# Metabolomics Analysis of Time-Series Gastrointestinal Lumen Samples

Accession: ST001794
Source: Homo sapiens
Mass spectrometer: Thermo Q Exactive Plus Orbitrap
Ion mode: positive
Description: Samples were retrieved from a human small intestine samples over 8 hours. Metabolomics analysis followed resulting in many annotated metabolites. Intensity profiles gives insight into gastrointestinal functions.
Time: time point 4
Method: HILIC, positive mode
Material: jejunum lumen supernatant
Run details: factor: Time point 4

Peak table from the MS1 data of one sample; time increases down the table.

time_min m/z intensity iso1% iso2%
6.28 120.836 1.5e6 - -
6.28 116.830 1.3e6 - -
6.28 112.077 1.2e6 - -
6.28 169.102 1.1e6 - -
6.28 145.102 9.1e5 - -
6.28 117.070 7.9e5 - -
6.28 121.084 6.3e5 - -
6.28 93.070 3.1e5 - -
6.28 103.071 2.8e5 - -
6.28 117.079 2.6e5 - -
6.29 128.062 2.5e6 - -
6.29 141.070 2.3e6 - -
6.29 143.086 1.7e6 - -
6.29 142.078 1.7e6 - -
6.29 157.102 1.5e6 - -
6.29 119.086 1.5e6 - -
6.29 155.086 1.3e6 - -
6.29 179.086 1.1e6 - -
6.29 131.086 9.8e5 - -
6.29 133.332 9.5e5 - -
6.29 159.117 8.5e5 - -
6.29 183.117 8.1e5 - -
6.29 227.144 7.0e5 - -
6.29 153.070 6.4e5 - -
6.29 133.102 6.4e5 - -
6.29 156.094 6.4e5 - -
6.29 483.143 5.4e5 - -
6.29 185.133 5.4e5 - -
6.29 103.069 5.0e5 - -
6.29 533.549 4.2e5 - -
6.29 168.094 3.3e5 - -
6.29 107.086 3.3e5 - -
6.29 126.022 3.1e5 - -
6.29 194.110 2.4e5 - -
6.30 536.327 2.0e6 - -
6.30 133.329 1.7e6 - -
6.30 199.149 6.1e5 - -
6.30 133.580 5.0e5 - -
6.30 103.054 3.0e5 - -
6.31 561.359 7.5e5 15 -
6.32 95.049 5.9e5 - -
6.32 102.128 5.5e5 - -
6.32 618.371 3.4e5 - -
6.33 74.097 2.4e6 - -
6.33 229.119 6.2e5 - -
6.33 617.368 4.2e5 - -
6.33 496.341 2.7e5 - -
6.33 504.273 5.0e5 - -
6.33 711.499 3.2e5 - -
6.33 730.465 2.6e5 54 -
6.33 464.302 2.5e5 - -
6.34 60.045 7.8e5 - -
6.34 265.178 6.4e5 - -
6.34 531.311 5.9e5 - -
6.34 620.367 3.3e5 - -
6.34 214.109 2.8e5 - -
6.34 428.281 2.6e5 - -
6.35 122.097 1.8e6 13 -
6.35 144.982 1.4e6 - -
6.35 119.069 2.8e5 - -
6.36 744.481 2.1e6 53 11
6.36 83.061 1.5e6 - -
6.36 483.254 4.5e5 - -
6.36 214.030 4.2e5 - -
6.36 141.087 1.8e6 - -
6.36 488.300 1.5e6 30 -
6.36 137.071 9.3e5 - -
6.36 139.084 7.5e5 - -
6.36 605.400 4.3e5 37 -
6.36 97.084 3.4e5 - -
6.36 338.343 3.0e5 - -
6.36 497.360 2.9e5 - -
6.36 139.634 2.8e5 - -
6.36 434.248 2.6e5 - -
6.36 140.549 2.5e5 - -
6.37 318.182 8.9e5 23 -
6.37 102.128 6.5e5 - -
6.37 490.208 3.0e5 - -
6.37 96.076 2.7e5 - -
6.37 783.492 2.6e5 - -
6.37 210.113 2.2e5 - -
6.38 122.097 1.9e6 12 -
6.38 60.064 3.5e5 - -
6.38 103.956 2.4e5 - -
6.39 449.338 1.3e6 19 -
6.39 433.246 9.8e5 - -
6.39 116.082 8.8e5 - -
6.40 427.293 2.0e6 28 -
6.40 530.279 1.1e6 34 -
6.40 450.322 8.3e5 35 -
6.40 330.240 5.8e5 20 -
6.40 214.150 5.8e5 - -
6.40 780.431 5.7e5 46 -
6.40 412.210 4.3e5 - -
6.40 454.294 2.8e5 - -
6.40 170.097 2.8e5 - -
6.40 228.197 2.6e5 - -
6.40 481.328 9.5e5 31 -
6.40 423.748 9.4e5 56 -
6.40 137.046 8.6e5 13 -
